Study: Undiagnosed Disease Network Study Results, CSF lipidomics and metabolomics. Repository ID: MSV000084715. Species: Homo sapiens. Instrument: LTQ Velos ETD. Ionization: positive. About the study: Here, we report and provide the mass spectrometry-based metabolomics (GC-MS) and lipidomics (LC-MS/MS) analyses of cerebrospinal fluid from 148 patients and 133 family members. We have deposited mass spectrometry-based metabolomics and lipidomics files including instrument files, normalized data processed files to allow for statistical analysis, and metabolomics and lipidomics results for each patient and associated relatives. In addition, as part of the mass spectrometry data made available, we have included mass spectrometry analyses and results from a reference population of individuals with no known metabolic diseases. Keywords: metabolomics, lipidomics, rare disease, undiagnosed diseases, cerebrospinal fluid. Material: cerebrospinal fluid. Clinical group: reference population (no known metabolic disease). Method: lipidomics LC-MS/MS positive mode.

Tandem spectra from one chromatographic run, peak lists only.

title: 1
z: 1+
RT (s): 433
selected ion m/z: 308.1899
(129.0554 : 7);
(171.1077 : 8);
(176.1222 : 12);
(218.1974 : 10);
(267.1808 : 100);
(285.1137 : 16);
(290.2088 : 6)

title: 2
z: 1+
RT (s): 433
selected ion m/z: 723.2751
(189.0317 : 6);
(245.0945 : 15);
(248.9853 : 4);
(311.0011 : 31);
(367.0637 : 100);
(381.0794 : 10);
(423.1263 : 6);
(437.1421 : 64);
(611.1505 : 6);
(667.2139 : 10);
(723.2774 : 5)

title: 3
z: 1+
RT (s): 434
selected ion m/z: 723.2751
(367.0491 : 23);
(423.1107 : 9);
(437.1485 : 19);
(611.1685 : 5);
(667.2225 : 100)

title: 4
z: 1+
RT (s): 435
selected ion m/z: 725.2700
(189.0316 : 7);
(245.0944 : 19);
(250.9820 : 4);
(311.0009 : 7);
(312.9978 : 30);
(367.0637 : 17);
(368.0669 : 14);
(369.0606 : 100);
(383.0764 : 10);
(425.1233 : 5);
(437.1421 : 7);
(438.1455 : 11);
(439.1392 : 61);
(613.1483 : 6);
(669.2113 : 10);
(725.2744 : 6)

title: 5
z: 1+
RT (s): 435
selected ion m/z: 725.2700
(369.0281 : 23);
(425.0992 : 9);
(439.1201 : 19);
(613.1305 : 4);
(668.3243 : 23);
(669.2013 : 100)

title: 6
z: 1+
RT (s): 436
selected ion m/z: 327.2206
(267.1637 : 100);
(268.1671 : 19);
(285.1743 : 45);
(286.1780 : 9)

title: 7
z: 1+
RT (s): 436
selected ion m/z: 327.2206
(267.1626 : 100);
(268.1424 : 14);
(285.1050 : 13)

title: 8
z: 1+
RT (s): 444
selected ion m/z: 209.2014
(113.0928 : 6);
(121.0923 : 4);
(139.1411 : 20);
(149.0179 : 38);
(151.0429 : 18);
(152.1478 : 18);
(163.1781 : 12);
(167.0773 : 32);
(181.2129 : 6);
(182.1807 : 43);
(191.1172 : 100);
(192.1530 : 14)

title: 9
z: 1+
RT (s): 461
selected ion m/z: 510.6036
(133.0843 : 6);
(134.0906 : 5);
(162.1110 : 9);
(163.1172 : 48);
(164.1233 : 30);
(191.0901 : 40);
(192.0961 : 100);
(193.1021 : 36);
(210.1290 : 73);
(255.2325 : 5)

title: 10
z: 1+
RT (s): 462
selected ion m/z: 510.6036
(163.1363 : 13);
(191.1195 : 15);
(192.1080 : 36);
(193.0910 : 14);
(209.2140 : 6);
(210.1102 : 100);
(211.1327 : 5);
(463.6788 : 24);
(493.4289 : 11)

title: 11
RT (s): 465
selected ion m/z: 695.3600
(637.2789 : 85);
(638.2703 : 8);
(639.2610 : 5);
(652.5498 : 8);
(656.5988 : 9);
(657.4167 : 8);
(658.4600 : 6);
(659.4452 : 18);
(686.5793 : 100);
(687.4484 : 53);
(688.3622 : 7)

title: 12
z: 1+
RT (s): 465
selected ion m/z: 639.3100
(393.0879 : 5);
(394.0912 : 8);
(395.0924 : 7);
(526.1850 : 16);
(527.1874 : 31);
(582.2481 : 27);
(583.2503 : 100);
(639.3138 : 16)

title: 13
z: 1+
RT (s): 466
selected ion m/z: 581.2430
(147.1176 : 6);
(239.0477 : 7);
(295.1108 : 4);
(337.0253 : 37);
(338.0287 : 4);
(393.0883 : 51);
(394.0915 : 7);
(469.1194 : 21);
(470.1229 : 4);
(525.1820 : 89);
(526.1855 : 22);
(581.2455 : 100)

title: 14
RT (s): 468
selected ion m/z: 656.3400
(639.3574 : 100);
(656.3452 : 10)

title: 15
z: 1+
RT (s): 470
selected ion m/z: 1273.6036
(393.0867 : 10);
(525.1802 : 27);
(581.2437 : 100);
(637.3058 : 27)

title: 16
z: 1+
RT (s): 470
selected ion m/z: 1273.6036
(525.2194 : 11);
(581.2867 : 37);
(637.3533 : 100)

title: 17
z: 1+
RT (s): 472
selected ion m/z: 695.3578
(184.1090 : 6);
(656.6815 : 10);
(658.7335 : 12);
(686.7512 : 100)

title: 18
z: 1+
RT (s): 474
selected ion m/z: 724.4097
(273.2435 : 22);
(353.4036 : 29);
(379.1591 : 26);
(386.3300 : 43);
(471.2582 : 45);
(637.4077 : 100);
(638.5303 : 91);
(639.5336 : 30);
(650.4763 : 37);
(659.2047 : 26);
(668.2994 : 26);
(674.7572 : 30);
(680.2108 : 27);
(688.4214 : 26);
(689.5061 : 33);
(690.7333 : 26);
(706.4757 : 48);
(707.4739 : 33)

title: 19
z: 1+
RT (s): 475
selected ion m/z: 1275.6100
(525.2023 : 12);
(526.1677 : 9);
(527.2299 : 4);
(581.1689 : 21);
(582.1775 : 35);
(583.2968 : 17);
(637.2947 : 65);
(638.2778 : 100);
(639.2730 : 53)

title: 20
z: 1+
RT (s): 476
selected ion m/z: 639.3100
(337.0240 : 6);
(338.0278 : 6);
(339.0294 : 4);
(393.0876 : 7);
(394.0906 : 13);
(395.0926 : 10);
(471.1239 : 5);
(526.1846 : 18);
(527.1871 : 38);
(582.2476 : 24);
(583.2500 : 100);
(639.3132 : 9)

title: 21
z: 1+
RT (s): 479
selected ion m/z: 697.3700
(110.0390 : 5);
(113.8514 : 6);
(132.1313 : 5);
(182.9600 : 4);
(410.7221 : 5);
(481.6748 : 6);
(507.5367 : 5);
(568.8936 : 5);
(581.2401 : 20);
(616.8606 : 7);
(637.3080 : 8);
(649.6658 : 6);
(659.2874 : 100);
(660.2895 : 27)

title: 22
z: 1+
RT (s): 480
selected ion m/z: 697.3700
(637.2943 : 100);
(638.3571 : 10);
(659.3414 : 23);
(660.3405 : 6);
(688.5663 : 13)

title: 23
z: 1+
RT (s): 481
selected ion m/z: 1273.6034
(525.1449 : 11);
(581.2296 : 36);
(637.2842 : 100)

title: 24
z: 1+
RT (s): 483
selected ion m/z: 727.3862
(313.1196 : 7);
(369.1831 : 34);
(557.2076 : 18);
(613.2706 : 81);
(614.2749 : 12);
(669.3331 : 100);
(670.3347 : 22);
(727.3843 : 6)

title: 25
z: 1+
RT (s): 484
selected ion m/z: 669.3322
(181.0265 : 17);
(245.0945 : 7);
(283.1101 : 12);
(313.1209 : 29);
(369.1837 : 100);
(557.2076 : 54);
(613.2707 : 100);
(669.3339 : 45)

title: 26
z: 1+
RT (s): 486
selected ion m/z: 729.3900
(187.1984 : 7);
(191.1183 : 5);
(222.8517 : 5);
(369.1828 : 26);
(370.1877 : 24);
(371.1884 : 6);
(476.3490 : 5);
(557.2043 : 9);
(558.2103 : 12);
(567.8947 : 5);
(613.2673 : 33);
(614.2750 : 73);
(615.2780 : 38);
(640.5958 : 5);
(666.4951 : 5);
(669.3341 : 19);
(670.3357 : 100);
(671.3400 : 56)

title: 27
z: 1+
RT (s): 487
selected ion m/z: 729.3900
(669.4374 : 17);
(670.4212 : 100);
(671.4161 : 22)

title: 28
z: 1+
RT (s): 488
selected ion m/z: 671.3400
(181.0266 : 26);
(182.0299 : 6);
(245.0947 : 8);
(283.1101 : 11);
(284.1135 : 9);
(313.1209 : 26);
(314.1243 : 25);
(315.1264 : 7);
(369.1839 : 69);
(370.1870 : 95);
(371.1895 : 37);
(557.2079 : 14);
(558.2115 : 58);
(559.2141 : 37);
(613.2697 : 12);
(614.2743 : 100);
(615.2765 : 79);
(671.3397 : 47)

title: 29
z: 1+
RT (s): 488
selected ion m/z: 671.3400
(370.2244 : 5);
(558.2695 : 5);
(614.2020 : 100);
(615.0688 : 25)

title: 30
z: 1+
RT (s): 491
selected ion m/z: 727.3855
(96.1064 : 6);
(160.1167 : 5);
(207.0497 : 4);
(313.1200 : 8);
(369.1829 : 34);
(370.8761 : 6);
(387.1945 : 5);
(557.2083 : 20);
(566.1694 : 6);
(613.2703 : 83);
(615.6119 : 6);
(658.4778 : 5);
(669.3333 : 100)

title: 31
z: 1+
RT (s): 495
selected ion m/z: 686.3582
(468.1086 : 11);
(669.3773 : 100)

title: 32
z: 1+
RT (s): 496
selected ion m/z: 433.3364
(162.1110 : 20);
(163.1172 : 64);
(164.1012 : 4);
(191.1122 : 9);
(204.0996 : 6);
(205.1057 : 100);
(206.1118 : 94);
(223.1386 : 61);
(372.3105 : 6);
(373.3162 : 23)

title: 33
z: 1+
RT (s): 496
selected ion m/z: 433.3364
(205.1430 : 13);
(206.1102 : 13);
(223.1524 : 100);
(372.3301 : 5);
(373.3162 : 14);
(400.3625 : 22);
(401.3187 : 59);
(414.3166 : 10);
(415.3581 : 16)

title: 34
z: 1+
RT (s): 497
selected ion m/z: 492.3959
(276.2779 : 17);
(362.3096 : 21);
(405.3944 : 9);
(415.2299 : 14);
(429.4961 : 19);
(431.4703 : 17);
(432.4016 : 28);
(433.3596 : 55);
(434.3974 : 53);
(447.4471 : 62);
(449.4697 : 10);
(457.2986 : 17);
(464.3998 : 10);
(473.3258 : 47);
(474.3085 : 100);
(475.3330 : 86);
(482.9969 : 22);
(483.9380 : 32)

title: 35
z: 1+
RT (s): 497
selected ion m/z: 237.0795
(109.1364 : 5);
(138.1689 : 4);
(149.1608 : 5);
(159.0915 : 4);
(172.1779 : 4);
(177.1482 : 8);
(179.1041 : 12);
(181.1901 : 5);
(191.2244 : 7);
(195.2323 : 6);
(219.1320 : 100)

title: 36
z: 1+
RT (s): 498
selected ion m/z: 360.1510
(133.0199 : 57);
(150.0112 : 89);
(193.2443 : 6);
(285.1685 : 4);
(287.2372 : 15);
(300.0879 : 18);
(302.1019 : 6);
(303.0750 : 5);
(311.1567 : 29);
(312.3750 : 6);
(325.2552 : 12);
(328.2945 : 45);
(343.3011 : 100)

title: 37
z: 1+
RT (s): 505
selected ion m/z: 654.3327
(598.3403 : 5);
(637.2343 : 100)

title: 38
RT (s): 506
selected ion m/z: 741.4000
(369.1828 : 10);
(627.2852 : 31);
(683.3483 : 100);
(741.3975 : 28)

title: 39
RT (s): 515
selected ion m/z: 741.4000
(170.0562 : 18);
(171.0616 : 4);
(219.1749 : 60);
(220.1783 : 31);
(303.1673 : 18);
(304.1704 : 7);
(369.1826 : 10);
(521.3348 : 35);
(522.3375 : 76);
(523.3411 : 14);
(627.2853 : 34);
(655.3119 : 5);
(683.3491 : 100);
(722.4948 : 5)

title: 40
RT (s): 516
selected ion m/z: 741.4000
(219.1328 : 10);
(220.1556 : 5);
(303.1398 : 4);
(521.4490 : 15);
(522.3404 : 28);
(523.3184 : 8);
(683.3428 : 100);
(722.8455 : 5)

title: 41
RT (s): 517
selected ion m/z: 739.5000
(170.0564 : 4);
(219.1749 : 14);
(303.1671 : 5);
(388.2231 : 1);
(521.3344 : 17);
(697.2626 : 1);
(721.4928 : 1);
(722.2587 : 1);
(739.5018 : 100)

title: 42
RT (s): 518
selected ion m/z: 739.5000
(219.1400 : 31);
(220.2159 : 4);
(303.1215 : 15);
(521.3440 : 100);
(522.3421 : 22);
(721.5474 : 9);
(722.3802 : 6)

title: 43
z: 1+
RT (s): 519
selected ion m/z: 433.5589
(114.0939 : 5);
(133.0761 : 100)

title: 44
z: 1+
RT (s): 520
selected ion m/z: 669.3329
(181.0267 : 19);
(245.0947 : 8);
(283.1103 : 12);
(313.1211 : 32);
(369.1840 : 100);
(370.1871 : 7);
(501.1459 : 4);
(557.2080 : 56);
(558.2111 : 6);
(613.2711 : 92);
(614.2759 : 11);
(669.3344 : 41)

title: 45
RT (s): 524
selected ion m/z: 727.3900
(281.2162 : 10);
(283.1767 : 11);
(369.3719 : 11);
(414.5018 : 10);
(425.1707 : 11);
(448.3400 : 10);
(511.2798 : 11);
(546.2826 : 9);
(602.2177 : 8);
(615.4726 : 14);
(629.4368 : 9);
(657.6589 : 14);
(661.2349 : 11);
(669.4681 : 100);
(671.2997 : 15);
(683.5898 : 10);
(691.6531 : 12);
(709.4934 : 37)

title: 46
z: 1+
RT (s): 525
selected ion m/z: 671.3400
(181.0266 : 23);
(182.0299 : 5);
(245.0946 : 8);
(283.1101 : 10);
(284.1135 : 9);
(313.1209 : 24);
(314.1243 : 22);
(315.1263 : 5);
(369.1839 : 63);
(370.1870 : 86);
(371.1895 : 25);
(557.2077 : 15);
(558.2115 : 55);
(559.2142 : 25);
(613.2700 : 12);
(614.2744 : 100);
(615.2769 : 56);
(671.3400 : 30)

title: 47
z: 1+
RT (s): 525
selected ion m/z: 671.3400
(369.2330 : 4);
(370.2245 : 5);
(558.2546 : 5);
(613.7209 : 23);
(614.4251 : 100);
(615.2519 : 27)

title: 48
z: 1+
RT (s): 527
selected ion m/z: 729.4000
(669.2696 : 19);
(670.3447 : 18);
(671.3101 : 100)

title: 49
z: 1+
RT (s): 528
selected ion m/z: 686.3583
(243.2685 : 7);
(431.1346 : 9);
(459.2905 : 15);
(477.3723 : 11);
(496.4136 : 8);
(558.9120 : 10);
(583.8630 : 8);
(601.1292 : 8);
(626.4166 : 9);
(628.4365 : 8);
(630.3687 : 11);
(640.3837 : 8);
(641.3073 : 21);
(643.0057 : 15);
(648.5811 : 8);
(651.2654 : 13);
(668.4613 : 31);
(669.6498 : 100)

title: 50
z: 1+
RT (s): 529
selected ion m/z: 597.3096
(219.1458 : 21);
(295.1282 : 18);
(339.3311 : 17);
(340.4213 : 16);
(387.1736 : 80);
(467.1813 : 26);
(492.3087 : 14);
(536.3114 : 26);
(537.2795 : 52);
(538.1987 : 14);
(539.2694 : 71);
(541.2710 : 25);
(561.4880 : 23);
(564.5081 : 26);
(565.5048 : 15);
(578.4025 : 51);
(579.3763 : 100);
(580.4064 : 29)

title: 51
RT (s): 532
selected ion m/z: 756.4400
(538.3232 : 14);
(613.4069 : 15);
(669.3988 : 100);
(670.5017 : 7);
(671.4789 : 24);
(692.6281 : 7);
(696.4544 : 30);
(697.4119 : 19);
(698.3983 : 22);
(699.5349 : 9);
(707.8253 : 7);
(713.5472 : 24);
(720.7774 : 7);
(724.2766 : 9);
(737.5403 : 9);
(738.5258 : 14);
(739.4950 : 17);
(756.4492 : 96)

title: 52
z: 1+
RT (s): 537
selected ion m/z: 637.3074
(337.0248 : 7);
(353.1886 : 10);
(393.0875 : 17);
(469.1182 : 5);
(525.1800 : 41);
(581.2422 : 100)

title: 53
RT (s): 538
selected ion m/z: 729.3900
(100.8922 : 34);
(113.1520 : 33);
(143.0179 : 25);
(169.9393 : 30);
(180.1081 : 26);
(222.8481 : 24);
(361.0596 : 24);
(371.1619 : 100);
(372.1624 : 39);
(426.8002 : 26);
(441.0617 : 28);
(461.4693 : 36);
(632.3260 : 29);
(656.8492 : 31);
(669.3708 : 82);
(690.9479 : 26)

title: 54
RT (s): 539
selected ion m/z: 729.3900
(473.3706 : 16);
(599.3769 : 28);
(635.5497 : 17);
(644.2946 : 23);
(645.4037 : 19);
(647.3502 : 17);
(648.2881 : 22);
(666.1881 : 21);
(667.2266 : 15);
(669.3889 : 84);
(670.3179 : 53);
(671.4160 : 100);
(672.2795 : 19);
(684.5988 : 19);
(685.3435 : 26);
(710.2988 : 16);
(711.5217 : 79);
(712.6406 : 28)

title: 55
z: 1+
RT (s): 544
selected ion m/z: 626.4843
(283.2438 : 24);
(608.4572 : 7);
(609.4647 : 100)

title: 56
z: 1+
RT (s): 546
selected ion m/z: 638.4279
(165.0315 : 17);
(241.0631 : 6);
(297.1256 : 9);
(298.1293 : 7);
(353.1886 : 64);
(354.1918 : 69);
(525.2258 : 9);
(526.1647 : 9);
(526.2305 : 21);
(581.2861 : 19);
(582.2130 : 18);
(582.2918 : 100)

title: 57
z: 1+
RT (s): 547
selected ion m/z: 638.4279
(353.2355 : 4);
(354.2039 : 5);
(581.5649 : 24);
(582.2932 : 100)

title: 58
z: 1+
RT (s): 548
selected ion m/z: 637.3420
(165.0316 : 14);
(241.0633 : 7);
(297.1259 : 12);
(353.1887 : 100);
(393.0876 : 5);
(525.1590 : 7);
(525.2252 : 23);
(581.2866 : 91);
(637.3447 : 97)

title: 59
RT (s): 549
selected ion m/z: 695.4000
(353.1874 : 6);
(581.2798 : 18);
(637.3431 : 100);
(695.3961 : 42)

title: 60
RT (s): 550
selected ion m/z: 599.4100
(219.1748 : 85);
(220.1782 : 100);
(221.1813 : 40)
